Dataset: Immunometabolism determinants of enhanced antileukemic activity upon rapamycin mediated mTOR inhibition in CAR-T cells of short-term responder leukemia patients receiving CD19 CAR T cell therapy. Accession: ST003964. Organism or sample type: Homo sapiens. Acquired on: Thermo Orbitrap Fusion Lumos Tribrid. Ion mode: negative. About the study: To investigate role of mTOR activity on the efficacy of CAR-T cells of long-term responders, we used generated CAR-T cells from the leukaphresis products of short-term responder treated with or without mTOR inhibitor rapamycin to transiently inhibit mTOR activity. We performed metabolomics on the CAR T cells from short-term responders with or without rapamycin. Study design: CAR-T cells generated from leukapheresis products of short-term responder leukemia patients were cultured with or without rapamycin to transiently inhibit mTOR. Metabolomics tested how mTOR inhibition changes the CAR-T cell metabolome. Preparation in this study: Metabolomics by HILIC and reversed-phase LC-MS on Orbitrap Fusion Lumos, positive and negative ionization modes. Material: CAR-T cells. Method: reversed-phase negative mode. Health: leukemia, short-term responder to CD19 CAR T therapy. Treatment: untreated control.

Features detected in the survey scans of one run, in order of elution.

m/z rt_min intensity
391.0387 13.60 1.7e5
439.0202 13.61 7.2e5
429.0174 13.61 6.9e5
427.0020 13.61 6.5e5
425.0051 13.61 6.4e5
407.0141 13.61 6.3e5
263.1652 13.61 4.6e5
371.0660 13.61 4.2e5
263.1288 13.61 3.6e5
481.0493 13.61 3.4e5
329.2335 13.61 2.6e5
513.0557 13.61 2.2e5
416.9807 13.61 2.1e5
463.0591 13.61 1.9e5
283.0181 13.61 1.9e5
448.9864 13.62 3.5e5
474.2858 13.62 2.0e5
388.9856 13.63 5.3e5
315.2543 13.63 3.2e5
505.0492 13.63 2.6e5
591.0481 13.63 2.5e5
548.9992 13.63 2.3e5
320.9788 13.63 2.1e5
432.9924 13.64 6.8e5
413.0243 13.64 6.0e5
368.9793 13.64 3.2e5
491.0334 13.65 5.1e5
627.0284 13.65 1.9e5
475.0395 13.66 3.7e5
493.0493 13.67 3.7e5
487.0399 13.67 3.5e5
497.0427 13.67 3.2e5
457.0490 13.67 2.3e5
613.0117 13.67 2.2e5
475.0589 13.67 2.1e5
425.0422 13.67 2.1e5
479.0144 13.67 6.8e5
491.0146 13.67 6.3e5
509.0238 13.67 6.3e5
441.0179 13.67 5.3e5
567.0273 13.67 5.0e5
539.0337 13.67 4.3e5
441.0364 13.67 3.8e5
492.9926 13.67 3.2e5
485.0430 13.67 2.8e5
477.0549 13.67 2.3e5
216.8537 13.67 1.9e5
525.0176 13.68 5.8e5
501.0177 13.68 5.6e5
420.9925 13.68 5.3e5
515.0514 13.68 4.0e5
573.0369 13.68 3.8e5
531.0463 13.68 3.7e5
194.9243 13.68 2.2e5
659.0360 13.68 2.2e5
519.0464 13.68 2.1e5
579.0079 13.68 2.0e5
457.0110 13.69 6.9e5
311.2230 13.69 6.3e5
549.0371 13.69 4.5e5
410.9896 13.69 4.2e5
545.0428 13.69 3.9e5
465.0547 13.69 3.6e5
404.9988 13.70 6.1e5
661.0301 13.70 1.9e5
473.0429 13.71 3.2e5
524.2784 13.71 2.2e5
261.0156 13.71 1.8e5
511.0205 13.72 6.1e5
483.0272 13.72 5.3e5
543.0273 13.72 4.5e5
527.0339 13.72 4.4e5
505.0307 13.72 4.4e5
599.0344 13.72 3.5e5
459.0467 13.72 2.9e5
507.0456 13.72 2.8e5
414.9833 13.72 2.6e5
635.0157 13.72 2.1e5
194.9883 13.72 2.0e5
469.0111 13.73 7.4e5
489.0174 13.73 6.2e5
459.0085 13.73 5.8e5
527.0144 13.73 5.7e5
507.0080 13.73 5.6e5
513.0359 13.73 5.0e5
299.2230 13.73 5.0e5
515.0331 13.73 4.7e5
453.0362 13.73 3.6e5
547.0582 13.73 3.3e5
621.0378 13.73 2.6e5
627.0287 13.73 2.5e5
557.0622 13.73 2.1e5
447.0641 13.73 2.0e5
509.0048 13.74 5.5e5
559.0205 13.74 5.0e5
465.0366 13.74 3.5e5
603.0473 13.74 2.6e5
178.9933 13.74 2.0e5
258.9813 13.74 1.7e5
531.0267 13.76 5.8e5
